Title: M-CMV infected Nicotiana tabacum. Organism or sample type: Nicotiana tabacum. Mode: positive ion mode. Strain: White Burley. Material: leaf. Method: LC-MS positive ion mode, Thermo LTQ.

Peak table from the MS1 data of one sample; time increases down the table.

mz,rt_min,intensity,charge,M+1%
322.2,4.93,2.4e4,-,-
462.3,4.93,1.4e4,-,-
327.4,4.93,1.1e4,-,-
408.4,4.93,1.1e4,-,-
667.5,4.93,9.9e3,-,-
541.5,4.93,9.4e3,-,-
86.4,4.94,4.9e4,-,-
372.2,4.94,4.8e4,-,-
529.6,4.94,4.2e4,1,32
506.8,4.94,2.2e4,-,-
763.3,4.94,2.1e4,-,-
501.8,4.94,1.6e4,-,-
524.2,4.94,1.5e4,-,-
92.0,4.94,8.9e3,-,-
195.1,4.94,4.8e4,-,-
357.2,4.94,2.3e4,-,-
762.3,4.94,1.4e4,-,-
689.4,4.94,1.1e4,-,-
885.5,4.94,9.6e3,-,-
386.6,4.94,9.3e3,-,-
778.9,4.95,2.5e4,-,-
313.4,4.95,2.0e4,-,-
881.2,4.95,2.0e4,-,-
418.3,4.95,1.6e4,-,-
911.9,4.95,1.4e4,-,-
353.4,4.96,5.2e4,-,-
354.3,4.96,4.5e4,-,-
554.5,4.96,2.2e4,-,-
455.4,4.96,2.0e4,-,-
999.7,4.96,1.7e4,-,-
602.4,4.96,1.4e4,-,-
875.7,4.96,1.1e4,-,-
587.7,4.96,9.3e3,-,-
853.4,4.96,9.0e3,-,-
599.6,4.97,4.3e4,1,53
247.3,4.97,3.7e4,-,-
387.3,4.97,2.5e4,-,-
449.4,4.97,2.4e4,-,-
734.3,4.97,1.9e4,1,70
686.5,4.97,1.9e4,-,-
471.3,4.97,1.5e4,-,-
277.3,4.97,1.5e4,-,-
739.6,4.97,1.3e4,-,-
248.2,4.97,1.2e4,-,-
451.4,4.97,1.1e4,-,-
733.6,4.97,1.0e4,-,-
542.3,4.97,3.0e4,1,47
396.2,4.97,2.0e4,-,-
588.3,4.97,1.8e4,-,-
368.5,4.97,1.5e4,-,-
441.4,4.97,1.5e4,-,-
369.6,4.97,1.4e4,-,-
434.5,4.97,1.3e4,-,-
475.4,4.97,1.1e4,-,-
740.6,4.97,1.1e4,1,74
684.2,4.97,1.0e4,-,-
486.3,4.97,1.0e4,-,-
547.5,4.98,4.7e4,1,42
401.4,4.98,4.2e4,1,31
349.2,4.98,2.3e4,-,-
242.4,4.98,1.5e4,-,-
350.4,4.98,1.4e4,-,-
584.6,4.98,1.3e4,-,-
564.2,4.98,9.5e3,-,-
454.6,4.98,9.4e3,-,-
604.5,4.98,9.0e3,-,-
583.6,4.99,1.4e4,-,-
485.4,4.99,1.4e4,-,-
501.5,4.99,2.0e4,-,-
569.5,4.99,1.6e4,1,55
617.4,4.99,1.5e4,1,56
342.3,4.99,1.5e4,-,-
443.5,4.99,1.3e4,-,-
888.9,4.99,1.1e4,-,-
424.5,4.99,1.1e4,-,-
337.3,4.99,1.1e4,-,-
565.3,4.99,9.4e3,-,-
235.1,5.00,2.4e4,-,-
841.6,5.00,1.6e4,-,-
633.7,5.00,1.0e4,-,-
272.4,5.01,4.0e4,-,-
464.6,5.01,1.3e4,-,-
612.4,5.01,1.3e4,-,-
528.9,5.01,1.2e4,-,-
414.5,5.01,1.1e4,-,-
994.6,5.01,9.7e3,-,-
463.4,5.01,9.6e3,-,-
631.7,5.01,9.1e3,-,-
500.6,5.01,9.0e3,-,-
613.4,5.01,8.7e3,-,-
996.2,5.02,4.4e4,1,48
456.2,5.02,4.3e4,-,-
461.5,5.02,3.8e4,-,-
992.0,5.02,3.1e4,-,-
457.4,5.02,3.0e4,-,-
322.3,5.02,2.6e4,-,-
525.6,5.02,2.2e4,1,39
505.5,5.02,2.1e4,-,-
364.5,5.02,1.7e4,-,-
324.3,5.02,1.3e4,-,-
611.4,5.02,1.1e4,-,-
517.6,5.02,1.0e4,-,-
774.8,5.02,8.6e3,-,-
266.2,5.02,3.4e4,-,-
810.4,5.02,1.2e4,-,-
717.9,5.02,9.0e3,-,-
244.2,5.03,4.5e4,-,-
271.3,5.03,3.2e4,-,-
769.6,5.03,1.1e4,-,-
601.5,5.03,8.9e3,-,-
251.2,5.04,4.4e4,1,27
319.4,5.04,2.6e4,-,-
669.6,5.04,2.3e4,-,-
670.6,5.04,2.0e4,1,41
314.4,5.04,1.8e4,-,-
232.1,5.04,1.7e4,-,-
237.2,5.04,1.6e4,-,-
92.3,5.04,1.3e4,-,-
568.6,5.04,1.1e4,-,-
262.2,5.04,1.1e4,-,-
334.3,5.05,2.7e4,-,-
105.1,5.05,2.5e4,-,-
863.1,5.05,1.5e4,-,-
879.6,5.05,1.4e4,-,-
699.3,5.05,1.3e4,-,-
839.4,5.05,1.2e4,-,-
264.2,5.05,1.1e4,-,-
690.8,5.05,1.1e4,-,-
429.3,5.05,1.1e4,-,-
587.8,5.05,9.8e3,-,-
384.4,5.05,9.6e3,-,-
455.4,5.05,9.4e3,-,-
452.4,5.05,9.2e3,-,-
524.4,5.05,9.2e3,-,-
539.4,5.05,9.1e3,-,-
621.3,5.05,9.1e3,-,-
375.5,5.05,4.9e4,-,-
360.3,5.05,4.6e4,-,-
418.4,5.05,3.6e4,1,31
298.5,5.05,3.2e4,-,-
313.2,5.05,2.7e4,-,-
365.5,5.05,2.6e4,-,-
768.1,5.05,2.4e4,-,-
335.3,5.05,2.1e4,-,-
815.7,5.05,1.5e4,1,39
423.4,5.05,1.4e4,-,-
396.4,5.05,1.3e4,-,-
794.0,5.05,1.2e4,-,-
247.2,5.05,1.0e4,-,-
657.7,5.05,1.0e4,-,-
664.4,5.05,9.4e3,-,-
835.6,5.05,8.8e3,-,-
991.1,5.06,3.4e4,-,-
327.4,5.07,3.2e4,-,-
432.3,5.07,2.7e4,1,40
431.5,5.07,1.8e4,-,-
466.4,5.07,1.2e4,-,-
912.9,5.07,1.0e4,-,-
644.5,5.07,9.7e3,-,-
465.5,5.07,9.2e3,-,-
668.5,5.07,8.7e3,-,-
257.2,5.07,3.2e4,-,-
854.3,5.07,1.0e4,-,-
823.8,5.07,9.1e3,-,-
836.7,5.07,8.7e3,-,-
312.3,5.08,5.0e4,-,-
713.6,5.08,2.2e4,-,-
598.3,5.08,1.6e4,-,-
708.4,5.08,1.3e4,-,-
480.6,5.08,1.2e4,-,-
687.5,5.08,1.2e4,-,-
603.6,5.08,1.2e4,-,-
993.7,5.08,1.1e4,-,-
425.4,5.08,1.1e4,-,-
407.3,5.08,1.0e4,-,-
295.3,5.09,3.1e4,-,-
659.5,5.09,2.8e4,1,34
250.2,5.09,1.9e4,-,-
583.5,5.09,1.5e4,-,-
538.3,5.09,1.2e4,-,-
630.7,5.09,1.1e4,-,-
573.5,5.09,9.8e3,-,-
445.3,5.09,9.0e3,-,-
861.0,5.10,2.3e4,-,-
503.4,5.10,1.5e4,-,-
651.5,5.10,1.4e4,-,-
376.4,5.10,1.3e4,-,-
728.3,5.10,1.1e4,-,-
261.3,5.10,9.0e3,-,-
359.4,5.10,5.3e4,-,-
91.0,5.10,4.0e4,-,-
609.7,5.10,3.3e4,-,-
300.4,5.10,2.8e4,-,-
610.6,5.10,2.3e4,1,45
889.8,5.10,2.1e4,-,-
320.3,5.10,2.1e4,-,-
179.3,5.10,1.5e4,-,-
844.9,5.10,1.3e4,-,-
219.2,5.10,1.3e4,-,-
655.5,5.10,1.1e4,-,-
